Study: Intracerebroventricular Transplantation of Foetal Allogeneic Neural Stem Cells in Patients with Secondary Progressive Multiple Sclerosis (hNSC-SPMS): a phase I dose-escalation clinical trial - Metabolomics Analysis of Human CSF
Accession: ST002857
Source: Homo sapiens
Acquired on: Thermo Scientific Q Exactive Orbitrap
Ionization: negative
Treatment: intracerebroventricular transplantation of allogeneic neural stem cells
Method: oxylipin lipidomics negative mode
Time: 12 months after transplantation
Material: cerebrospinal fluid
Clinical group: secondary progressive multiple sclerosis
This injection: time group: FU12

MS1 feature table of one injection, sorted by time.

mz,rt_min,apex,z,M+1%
140.0344,1.51,2.2e4,-,-
264.1356,1.51,2.2e4,-,-
302.9958,1.52,5.7e4,-,-
160.0872,1.52,2.0e4,-,-
114.0742,1.52,2.6e4,-,-
329.8591,1.52,2.4e4,-,-
169.0863,1.52,2.0e4,-,-
129.0295,1.53,2.1e4,-,-
241.1194,1.54,4.0e4,-,-
182.0817,1.54,3.9e4,-,-
180.9233,1.54,2.2e4,-,-
250.1562,1.55,2.1e4,-,-
234.1248,1.55,4.1e4,-,-
263.1517,1.57,2.4e4,-,-
127.0866,1.57,2.3e5,-,-
161.0712,1.57,4.2e4,-,-
129.0659,1.57,4.0e4,-,-
225.1243,1.57,3.4e4,-,-
128.0706,1.57,3.3e4,-,-
205.0980,1.57,2.9e4,-,-
271.2283,1.57,2.0e4,-,-
179.0820,1.58,7.4e4,-,-
176.9979,1.58,2.1e4,-,-
167.0819,1.59,1.2e5,-,-
141.0660,1.59,9.3e4,-,-
257.9138,1.59,3.0e4,-,-
170.0816,1.59,2.8e4,-,-
283.2646,1.59,2.1e4,-,-
237.1358,1.59,2.1e4,-,-
169.0975,1.59,7.8e4,-,-
168.0771,1.59,7.6e4,-,-
147.0555,1.59,7.2e4,-,-
175.0870,1.59,2.4e4,-,-
223.1087,1.59,2.4e4,-,-
131.0703,1.60,1.3e5,-,-
192.1138,1.60,5.0e4,-,-
136.8933,1.60,3.4e4,-,-
281.9502,1.60,3.0e4,-,-
251.1152,1.60,2.8e4,-,-
341.9081,1.60,2.1e4,-,-
125.0709,1.61,2.2e5,-,-
126.0550,1.61,1.6e5,-,-
163.0869,1.61,7.4e4,-,-
156.0658,1.61,3.7e4,-,-
132.0656,1.61,3.1e4,-,-
104.0421,1.61,2.8e4,-,-
521.0831,1.61,2.4e4,-,-
118.9316,1.61,2.1e4,-,-
152.9037,1.61,2.1e4,-,-
263.1518,1.61,2.0e4,-,-
192.0774,1.62,7.0e4,-,-
122.0237,1.62,2.4e4,-,-
135.0190,1.62,2.1e4,-,-
229.8742,1.62,2.0e4,-,-
143.0816,1.63,3.7e4,-,-
297.9011,1.63,2.6e4,-,-
256.1305,1.63,2.5e4,-,-
266.1514,1.63,2.4e4,-,-
587.9787,1.63,2.3e4,-,-
179.0708,1.63,2.2e4,-,-
447.0644,1.63,2.2e4,-,-
232.1092,1.63,3.5e4,-,-
210.1245,1.63,3.3e4,-,-
596.0108,1.63,2.9e4,-,-
195.0883,1.63,2.5e4,-,-
365.8884,1.63,2.4e4,-,-
179.9357,1.64,9.4e4,-,-
222.0884,1.65,4.1e4,-,-
198.9360,1.65,2.5e4,-,-
181.0722,1.65,2.2e4,-,-
155.0706,1.65,2.2e4,-,-
239.1400,1.65,2.0e4,-,-
187.0065,1.66,3.0e5,1,8
208.1088,1.66,8.1e4,-,-
183.0297,1.66,3.5e4,-,-
141.0296,1.66,3.0e4,-,-
168.1135,1.67,5.5e4,-,-
211.1085,1.67,3.1e4,-,-
238.1198,1.67,2.8e4,-,-
397.8891,1.67,2.0e4,-,-
185.0926,1.67,3.5e4,-,-
122.0600,1.67,2.7e4,-,-
158.0352,1.68,2.4e4,-,-
175.9588,1.69,2.2e4,-,-
235.9261,1.69,1.6e5,-,-
138.0551,1.69,1.4e5,-,-
233.1044,1.69,5.4e4,-,-
169.0611,1.69,4.7e4,-,-
171.0768,1.69,4.3e4,-,-
157.0611,1.69,4.3e4,-,-
177.0663,1.69,3.9e4,-,-
210.0882,1.69,3.7e4,-,-
136.8933,1.69,3.2e4,-,-
223.1198,1.69,3.0e4,-,-
156.0769,1.69,2.5e4,-,-
207.1247,1.69,2.5e4,-,-
196.0723,1.69,2.3e4,-,-
204.9659,1.69,2.1e4,-,-
155.9019,1.69,2.1e4,-,-
213.0883,1.69,2.1e4,-,-
